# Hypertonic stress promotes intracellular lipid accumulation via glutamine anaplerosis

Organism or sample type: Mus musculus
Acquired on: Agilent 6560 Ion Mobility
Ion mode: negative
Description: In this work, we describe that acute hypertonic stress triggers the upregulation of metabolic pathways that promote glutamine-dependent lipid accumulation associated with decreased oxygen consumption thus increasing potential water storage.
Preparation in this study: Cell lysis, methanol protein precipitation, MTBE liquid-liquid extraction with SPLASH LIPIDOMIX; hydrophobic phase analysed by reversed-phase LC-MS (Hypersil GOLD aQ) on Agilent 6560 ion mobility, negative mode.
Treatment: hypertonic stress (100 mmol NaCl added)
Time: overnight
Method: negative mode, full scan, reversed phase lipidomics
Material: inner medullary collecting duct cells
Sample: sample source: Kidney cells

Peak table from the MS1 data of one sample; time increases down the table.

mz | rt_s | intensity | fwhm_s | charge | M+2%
587.025 | 876 | 9.8e3 | 20 | - | -
565.520 | 876 | 9.4e3 | 12 | - | -
371.010 | 876 | 9.2e3 | 19 | - | -
273.010 | 876 | 9.0e3 | 15 | - | -
257.003 | 876 | 8.3e3 | 8 | - | -
897.056 | 876 | 7.6e3 | 8 | - | -
784.588 | 876 | 2.1e4 | 13 | 1 | -
1458.124 | 876 | 1.8e4 | 7 | 1 | -
903.631 | 876 | 1.8e4 | 12 | 1 | -
820.610 | 876 | 1.2e4 | 38 | - | -
703.547 | 876 | 1.2e4 | 6 | - | -
820.747 | 876 | 1.0e4 | 46 | - | -
347.007 | 876 | 9.5e3 | 19 | - | -
289.009 | 876 | 8.8e3 | 7 | - | -
1526.182 | 876 | 8.3e3 | 4 | - | -
1544.182 | 877 | 1.1e4 | 12 | - | -
387.015 | 877 | 9.0e3 | 25 | - | -
1568.193 | 877 | 8.5e3 | 5 | 1 | -
507.513 | 879 | 1.4e4 | 23 | - | -
1484.138 | 879 | 1.5e4 | 8 | 1 | -
1492.922 | 879 | 1.2e4 | 8 | 1 | -
579.537 | 879 | 8.7e3 | 20 | - | -
821.752 | 880 | 1.6e4 | 51 | 1 | -
692.662 | 880 | 1.5e4 | 20 | - | -
1460.135 | 880 | 1.3e4 | 10 | 1 | -
875.773 | 880 | 8.7e3 | 47 | - | -
806.736 | 880 | 8.7e3 | 21 | - | -
507.478 | 880 | 8.5e3 | 13 | - | -
285.206 | 880 | 8.4e3 | 15 | - | -
877.784 | 881 | 1.2e4 | 67 | - | -
1510.152 | 881 | 1.1e4 | 4 | 1 | 93
441.013 | 881 | 9.0e3 | 21 | - | -
295.001 | 881 | 8.9e3 | 15 | - | -
592.570 | 882 | 2.1e4 | 7 | 1 | -
1486.151 | 882 | 1.7e4 | 10 | 1 | -
1534.894 | 882 | 1.6e4 | 7 | 1 | -
903.804 | 882 | 8.1e3 | 17 | - | -
565.554 | 883 | 1.1e4 | 40 | - | -
1016.724 | 884 | 1.3e4 | 7 | 1 | -
1462.150 | 884 | 1.2e4 | 7 | 1 | -
